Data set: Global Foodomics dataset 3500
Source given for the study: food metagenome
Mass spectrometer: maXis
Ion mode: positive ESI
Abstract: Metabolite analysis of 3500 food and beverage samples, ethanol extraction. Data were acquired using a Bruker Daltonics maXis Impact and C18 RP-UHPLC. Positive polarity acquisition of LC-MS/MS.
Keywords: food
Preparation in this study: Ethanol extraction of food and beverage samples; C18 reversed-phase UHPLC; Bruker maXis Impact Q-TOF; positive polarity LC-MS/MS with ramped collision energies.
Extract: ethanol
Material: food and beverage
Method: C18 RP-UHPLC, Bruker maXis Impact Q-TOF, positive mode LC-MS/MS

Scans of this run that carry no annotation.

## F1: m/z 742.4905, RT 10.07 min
mz|INTENSITY
86.0962|2
124.9998|3
184.0736|100
185.0764|5
236.2383|5
584.5754|19
585.5793|4
602.5858|28
603.5260|2
603.5905|9
604.5969|2
742.4942|28

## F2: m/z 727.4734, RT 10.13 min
mz|INTENSITY
87.0461|2
184.0743|17
185.0761|2
236.2376|4
292.2944|2
339.2915|7
340.2906|1
359.2024|2
390.2765|2
417.2382|1
475.2941|1
583.4720|3
584.4840|3
584.5766|4
585.4759|1
585.5793|2
587.5447|1
591.5294|1
602.5822|5
604.5876|2
704.4658|4
704.9686|3
705.4750|1
706.4727|1
724.6022|3
725.1395|1
725.4559|2
727.4707|100

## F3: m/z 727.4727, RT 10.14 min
mz|INTENSITY
87.0430|3
184.0732|22
185.0759|2
200.1243|1
236.2347|4
299.2621|1
339.2904|10
340.2971|2
392.2938|2
417.2457|1
475.2892|1
533.3351|1
583.4734|3
584.4831|1
584.5711|4
585.5821|3
602.5867|8
603.5668|1
704.4711|5
704.9642|4
705.4654|1
707.4678|1
724.5970|2
727.4716|100

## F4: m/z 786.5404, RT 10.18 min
mz|INTENSITY
184.0735|100
185.0764|8
605.5493|4
647.5025|7
648.5059|2
786.5393|49

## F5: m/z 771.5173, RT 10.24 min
mz|INTENSITY
184.0737|100
185.0780|5
195.0018|3
361.2797|4
387.2950|2
405.3013|7
406.3086|2
407.3108|4
627.5335|2
628.5473|2
629.5469|3
630.5530|2
768.4880|2
771.5168|41

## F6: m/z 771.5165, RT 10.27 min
mz|INTENSITY
146.9814|3
164.0083|3
184.0740|100
185.0773|6
195.0021|2
331.2690|3
361.2800|3
364.2601|2
405.3047|8
406.3075|4
407.3191|3
627.5349|4
628.5361|2
629.5508|3
631.4763|2
768.5480|3
769.5900|2
771.5176|29

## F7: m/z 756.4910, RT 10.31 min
mz|INTENSITY
81.0708|1
87.0447|1
124.9971|1
184.0742|44
185.0766|2
359.1970|1
393.3382|9
394.3383|2
417.2421|1
476.3006|1
533.3286|1
591.3726|2
615.5754|1
621.4897|1
707.4573|1
733.4799|2
733.9865|4
734.4872|1
753.5346|2
754.5114|2
756.4910|100

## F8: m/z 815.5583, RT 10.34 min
mz|INTENSITY
184.0737|100
185.0764|6
673.5184|4
679.5690|3
815.5589|91

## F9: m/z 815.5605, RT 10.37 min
mz|INTENSITY
184.0734|100
185.0769|8
673.5175|6
679.5625|3
813.6879|3
815.5598|85

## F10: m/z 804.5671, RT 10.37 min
mz|INTENSITY
115.0766|2
117.0900|3
175.1353|3
184.0730|100
185.0755|8
233.1731|2
331.2115|3
389.2482|4
447.2936|4
505.3351|4
563.3702|4
621.4183|4
679.4583|3
737.5030|3
800.5381|4
801.0395|12
801.5415|11
802.0479|5
802.5400|2

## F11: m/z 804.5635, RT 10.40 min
mz|INTENSITY
184.0734|100
185.0782|5
389.2521|2
800.5392|6
801.0375|20
801.5383|13
802.0412|5
804.5541|9

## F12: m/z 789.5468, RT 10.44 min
mz|INTENSITY
125.0011|2
184.0736|100
185.0763|5
405.3010|2
591.3803|2
603.5349|2
605.5436|5
606.5578|2
647.4990|5
648.5010|2
651.5328|3
652.5358|2
707.4533|3
763.0097|4
785.5147|16
786.0158|60
786.5137|40
787.0158|18
787.5138|5
789.5533|2

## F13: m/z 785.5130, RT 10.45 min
mz|INTENSITY
125.0003|2
184.0737|100
185.0757|4
533.3311|2
647.5034|4
725.4532|4
763.0074|3
782.5807|2
785.5117|97

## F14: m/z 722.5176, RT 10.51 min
mz|INTENSITY
120.9673|3
184.0357|4
184.0744|100
185.0758|7
385.2765|3
581.4952|25
582.4931|12
583.5081|4
719.4993|8
720.5814|4

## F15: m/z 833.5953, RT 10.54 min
mz|INTENSITY
99.0818|3
115.0757|4
117.0909|6
157.0986|3
175.1338|4
184.0738|100
185.0769|6
186.1255|3
215.1480|4
233.1752|3
331.2131|4
389.2538|8
390.2525|3
447.2925|7
448.2939|3
505.3369|7
563.3755|12
564.3902|3
621.4180|9
679.4587|9
680.4716|3
737.5063|6
795.5395|5
829.5583|7
830.0569|19
830.5597|19
831.0596|7
831.5724|3

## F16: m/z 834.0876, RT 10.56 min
mz|INTENSITY
115.0751|6
117.0916|10
157.1048|7
175.1335|7
184.0734|100
185.0737|11
186.1235|4
233.1770|5
313.2008|3
331.2137|4
371.2418|4
389.2512|11
390.2541|5
447.2957|7
448.2960|4
505.3362|11
563.3775|8
621.4152|11
622.4214|3
651.5334|4
679.4531|9
737.4944|5
795.5485|5
796.5524|5
830.0579|16
830.5609|35
831.0587|19
831.5605|7

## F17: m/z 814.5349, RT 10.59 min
mz|INTENSITY
87.0443|3
184.0732|96
185.0760|6
200.1216|3
417.2544|3
475.2858|2
533.3323|3
591.3655|3
631.5610|2
649.4111|3
673.5238|4
765.4905|2
791.5529|3
792.0382|4
814.5331|100

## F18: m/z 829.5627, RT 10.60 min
mz|INTENSITY
117.0918|4
157.1005|3
175.1324|4
184.0738|57
185.0759|3
186.1244|2
331.2089|4
389.2530|4
447.2923|6
505.3279|5
563.3740|6
621.4246|4
679.4586|2
737.5051|3
738.5195|2
747.0147|2
806.5532|3
829.5573|100

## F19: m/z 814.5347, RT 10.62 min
mz|INTENSITY
87.0453|1
99.0815|1
117.0910|1
184.0733|39
185.0775|3
200.1216|2
203.1309|1
207.9979|1
417.2542|1
475.2905|2
476.2822|1
533.3282|3
591.3750|1
592.3695|1
649.4263|2
650.4160|1
674.5309|1
707.4583|2
765.5092|2
766.5175|1
791.5364|2
792.0313|2
812.3381|1
812.5635|1
814.5336|100

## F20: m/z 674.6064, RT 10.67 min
mz|INTENSITY
94.0665|6
181.1612|9
184.0729|100
185.0800|4
193.1625|5
278.2517|6
290.2483|27
291.2261|4
291.2522|12
308.2572|10
639.6027|4
656.6040|9
657.6028|9

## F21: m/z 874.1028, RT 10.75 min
mz|INTENSITY
99.0821|1
117.0915|1
157.1048|2
175.1288|1
184.0736|14
186.1263|2
215.1505|1
305.9753|1
447.2961|3
563.3757|1
621.4231|1
679.4620|1
795.5413|2
817.4728|1
844.0576|1
853.5882|1
872.5801|9
874.1031|100

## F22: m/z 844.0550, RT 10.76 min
mz|INTENSITY
87.0481|2
99.0827|1
117.0919|2
184.0744|11
341.1961|2
359.2002|1
417.2479|3
418.2513|1
475.2885|2
533.3345|2
591.3832|2
649.4132|2
650.4161|1
707.4596|3
708.4608|2
766.4926|2
820.5475|2
821.0468|3
821.5680|1
823.5443|2
841.5798|2
842.5092|1
844.0566|100

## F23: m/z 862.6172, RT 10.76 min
mz|INTENSITY
117.0919|13
157.1040|8
157.1208|8
175.1339|12
184.0750|32
186.1238|10
215.1483|6
233.1744|4
331.2073|6
371.2476|5
389.2527|14
447.2967|15
505.3424|11
561.3643|4
563.3794|11
619.4032|3
621.4186|13
679.4514|12
680.4701|6
737.5064|8
795.5414|9
796.5389|4
853.5924|6
858.5774|27
859.0799|100
859.5844|59
860.0831|27
860.5895|9

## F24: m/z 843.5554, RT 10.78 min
mz|INTENSITY
87.0439|2
157.1220|1
175.1334|1
184.0748|5
417.2521|2
475.2857|4
476.2892|1
533.3373|2
534.3380|1
591.3794|2
592.3643|1
649.4080|2
699.5268|1
707.4639|2
708.4658|1
765.4999|1
820.5502|1
821.0511|1
823.5325|1
841.0790|1
843.5540|100

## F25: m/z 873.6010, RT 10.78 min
mz|INTENSITY
117.0909|1
146.9801|1
157.1161|1
184.0742|12
186.1258|1
447.2900|2
505.3292|1
621.4142|1
622.4276|1
737.5139|1
817.4955|1
843.5469|1
844.0394|1
853.5873|1
870.5939|1
871.6107|1
873.5992|100

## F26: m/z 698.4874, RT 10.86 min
mz|INTENSITY
119.0844|4
698.4850|100

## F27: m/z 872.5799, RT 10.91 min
mz|INTENSITY
87.0425|1
184.0735|12
200.1234|1
229.1438|2
417.2408|2
475.2907|2
533.3148|1
591.3679|3
649.4214|3
707.4654|2
765.5014|2
823.5222|2
849.5703|1
870.6000|4
872.5750|100

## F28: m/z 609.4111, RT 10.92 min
mz|INTENSITY
282.2766|12
325.3167|6
607.5279|15
609.4124|100

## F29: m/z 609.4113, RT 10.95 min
mz|INTENSITY
280.2633|3
282.3051|3
310.3082|4
607.5268|6
609.4106|100

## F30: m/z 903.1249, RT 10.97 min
mz|INTENSITY
175.1333|2
184.0772|2
186.1242|3
273.1797|1
447.2927|3
735.4963|6
736.4968|4
737.5031|2
795.5358|2
872.5670|2
901.5983|6
903.1216|100

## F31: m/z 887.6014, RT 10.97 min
mz|INTENSITY
87.0427|3
108.0872|3
117.0931|5
157.1027|3
233.1771|3
447.2897|5
505.3342|4
621.4171|4
649.4310|2
679.4578|3
737.5023|4
795.5422|3
887.5974|100

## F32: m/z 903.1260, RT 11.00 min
mz|INTENSITY
115.0741|2
117.0911|2
175.1354|1
305.9752|2
447.2954|2
621.4223|2
737.5062|2
900.4547|1
900.6415|1
901.5936|8
903.1236|100

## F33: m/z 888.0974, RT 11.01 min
mz|INTENSITY
186.1198|5
233.1790|3
331.2068|3
389.2592|3
445.2891|3
475.2811|4
505.3369|3
563.3643|3
621.4196|3
679.4636|6
707.4586|4
737.5013|5
795.5508|4
888.1004|100

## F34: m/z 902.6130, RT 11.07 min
mz|INTENSITY
87.0454|3
117.0946|2
157.1266|2
175.1337|2
417.2477|4
475.2899|2
533.3282|3
591.3776|2
621.4225|2
649.4141|3
707.4499|2
765.4958|2
823.5319|2
878.5979|3
879.0947|2
899.6315|2
900.6370|3
902.6123|100

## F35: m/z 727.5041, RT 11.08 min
mz|INTENSITY
184.0755|4
685.4340|5
725.1349|4
725.4454|4
727.5082|100

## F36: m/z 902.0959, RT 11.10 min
mz|INTENSITY
81.0357|1
87.0453|1
117.0906|1
258.1672|1
417.2455|2
475.2780|1
533.3366|2
591.3752|2
592.3770|1
649.4144|1
707.4503|2
765.5010|1
766.4885|1
823.5350|2
824.5453|1
878.6021|1
879.0985|2
899.1223|1
899.5651|1
899.6259|2
900.1154|1
902.0994|100

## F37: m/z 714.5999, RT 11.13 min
mz|INTENSITY
696.5861|6
711.4315|24
711.5809|3
712.4326|17
714.6015|100

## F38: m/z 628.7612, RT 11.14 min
mz|INTENSITY
625.3907|8
628.7554|100

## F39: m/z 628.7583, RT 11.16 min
mz|INTENSITY
145.0978|3
380.2433|2
389.2543|3
625.3904|3
625.4786|2
628.7607|100

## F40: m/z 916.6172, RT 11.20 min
mz|INTENSITY
389.2504|3
591.3632|3
795.5453|3
916.6198|100

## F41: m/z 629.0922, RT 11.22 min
mz|INTENSITY
380.2462|2
409.2662|1
438.2876|2
438.7890|1
585.5258|2
629.0933|100

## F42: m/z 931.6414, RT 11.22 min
mz|INTENSITY
99.0815|2
447.2885|1
563.3923|2
649.4095|2
931.6419|100

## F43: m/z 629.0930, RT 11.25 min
mz|INTENSITY
117.0892|1
409.2652|2
438.7912|2
621.4163|1
626.4062|1
629.0934|100

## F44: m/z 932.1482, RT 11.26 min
mz|INTENSITY
930.6185|100
932.1445|96

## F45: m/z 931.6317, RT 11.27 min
mz|INTENSITY
200.1204|2
206.1345|1
319.2096|1
475.2905|1
533.3262|2
591.3723|3
649.4107|2
707.4469|2
765.4551|1
766.4788|1
823.5314|2
907.6141|2
928.6454|1
929.1363|2
931.6306|100

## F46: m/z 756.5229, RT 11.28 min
mz|INTENSITY
115.1143|3
184.0733|6
756.5252|100

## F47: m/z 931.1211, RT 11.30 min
mz|INTENSITY
87.0462|1
258.1672|1
261.1717|1
287.1839|1
475.2819|2
533.3349|1
591.3686|1
649.4014|2
707.4449|1
765.4902|3
823.5443|2
908.1000|1
928.1285|1
928.6480|2
929.1324|2
931.1181|100

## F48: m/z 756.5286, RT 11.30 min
mz|INTENSITY
184.0747|6
756.5255|100

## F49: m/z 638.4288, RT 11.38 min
mz|INTENSITY
438.2896|4
617.4142|4
638.4282|100

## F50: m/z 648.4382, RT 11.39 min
mz|INTENSITY
264.2678|3
337.1069|3
645.5135|2
648.4417|100

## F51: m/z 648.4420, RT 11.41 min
mz|INTENSITY
438.2865|3
496.3304|2
505.3319|2
648.4392|100
